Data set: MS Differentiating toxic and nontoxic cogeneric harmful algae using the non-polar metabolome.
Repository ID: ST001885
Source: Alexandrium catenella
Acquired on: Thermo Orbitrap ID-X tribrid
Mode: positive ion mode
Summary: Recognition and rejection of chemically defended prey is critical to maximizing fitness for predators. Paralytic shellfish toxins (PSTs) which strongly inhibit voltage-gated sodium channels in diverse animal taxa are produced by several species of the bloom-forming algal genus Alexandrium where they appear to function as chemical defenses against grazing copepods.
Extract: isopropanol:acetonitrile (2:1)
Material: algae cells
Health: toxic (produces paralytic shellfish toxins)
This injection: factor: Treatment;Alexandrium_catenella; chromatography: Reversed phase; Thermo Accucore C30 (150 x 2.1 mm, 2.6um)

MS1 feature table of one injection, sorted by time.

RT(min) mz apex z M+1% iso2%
0.77 453.210 7.4e5 - - -
0.77 409.025 7.2e5 - - -
0.77 390.964 7.1e5 - - -
0.77 230.054 6.7e5 - - -
0.77 715.409 6.2e5 - - -
0.77 277.045 5.9e5 - - -
0.77 231.051 5.7e5 - - -
0.77 231.050 5.6e5 - - -
0.77 585.288 5.3e5 - - -
0.77 388.967 5.3e5 - - -
0.77 629.315 5.2e5 - - -
0.77 241.079 5.1e5 - - -
0.77 673.341 5.0e5 - - -
0.77 746.464 4.8e5 2 53 -
0.77 445.288 4.3e5 - - -
0.77 398.995 4.2e5 - - -
0.77 459.280 3.9e5 - - -
0.77 960.595 3.7e5 1 37 -
0.78 451.251 3.6e6 1 20 -
0.78 495.278 3.2e6 1 29 -
0.78 300.202 2.4e6 1 16 -
0.78 539.304 2.0e6 - - -
0.78 465.046 2.0e6 1 47 40
0.78 371.228 2.0e6 1 16 -
0.78 335.002 1.8e6 1 17 23
0.78 583.330 1.7e6 - - -
0.78 405.031 1.3e6 - - -
0.78 365.157 1.3e6 - - -
0.78 409.183 1.1e6 - - -
0.78 455.017 1.0e6 1 29 65
0.78 275.147 1.0e6 - - -
0.78 372.259 1.0e6 - - -
0.78 416.285 9.3e5 1 17 -
0.78 415.254 9.0e5 1 26 -
0.78 671.383 8.6e5 - - -
0.78 460.312 5.8e5 - - -
0.78 285.025 5.5e5 - - -
0.78 475.325 5.3e5 - - -
0.78 643.330 5.2e5 - - -
0.78 724.952 5.1e5 2 55 -
0.78 579.026 5.0e5 1 47 42
0.78 687.356 4.8e5 - - -
0.78 448.982 4.5e5 - - -
0.78 345.032 4.3e5 - - -
0.78 887.562 3.6e5 - - -
0.79 321.137 3.9e6 1 7 13
0.79 754.480 3.6e6 1 35 11
0.79 423.199 3.0e6 1 19 -
0.79 379.173 2.8e6 - - -
0.79 798.506 2.1e6 1 44 -
0.79 467.225 1.5e6 - - -
0.79 701.494 1.3e6 1 34 -
0.79 239.149 1.2e6 1 14 -
0.79 511.252 1.2e6 - - -
0.79 842.532 1.1e6 1 37 -
0.79 555.278 9.4e5 - - -
0.79 335.147 9.3e5 - - -
0.79 328.233 9.1e5 - - -
0.79 599.304 7.7e5 - - -
0.79 205.066 5.7e5 - - -
0.79 423.275 4.6e5 - - -
0.79 429.269 4.2e5 - - -
0.79 322.138 4.1e5 - - -
0.79 195.123 3.8e5 - - -
0.80 385.243 2.7e6 - - -
0.80 332.129 1.9e6 1 11 -
0.80 253.165 1.6e6 - - -
0.80 474.327 7.0e5 - - -
0.80 170.110 6.9e5 - - -
0.80 430.283 5.8e5 - - -
0.80 408.270 5.0e5 - - -
0.80 236.079 4.7e5 - - -
0.80 209.138 4.4e5 - - -
0.80 279.170 4.3e5 - - -
0.80 172.097 4.3e5 - - -
0.80 227.175 3.9e5 - - -
0.80 518.354 3.7e5 - - -
0.80 548.364 3.7e5 - - -
0.80 284.207 3.5e5 - - -
0.81 386.275 2.4e6 1 14 -
0.81 342.249 2.2e6 1 17 -
0.81 216.123 1.7e6 1 11 -
0.81 430.301 1.4e6 1 21 -
0.81 270.191 7.6e5 - - -
0.81 298.222 7.2e5 - - -
0.81 242.139 6.8e5 - - -
0.81 173.448 5.9e5 - - -
0.81 905.680 4.9e5 - - -
0.81 498.401 4.4e5 - - -
0.81 504.338 3.6e5 - - -
0.82 724.570 1.0e6 1 40 -
0.82 400.233 3.9e5 - - -
0.82 696.538 3.9e5 1 35 -
0.82 386.256 3.8e5 - - -
0.82 558.348 3.7e5 - - -
0.83 768.365 4.2e5 1 35 -
0.85 284.161 2.2e6 1 17 8
0.85 239.103 1.2e6 1 19 -
0.85 207.076 1.0e6 1 13 -
0.85 940.438 8.3e5 1 41 14
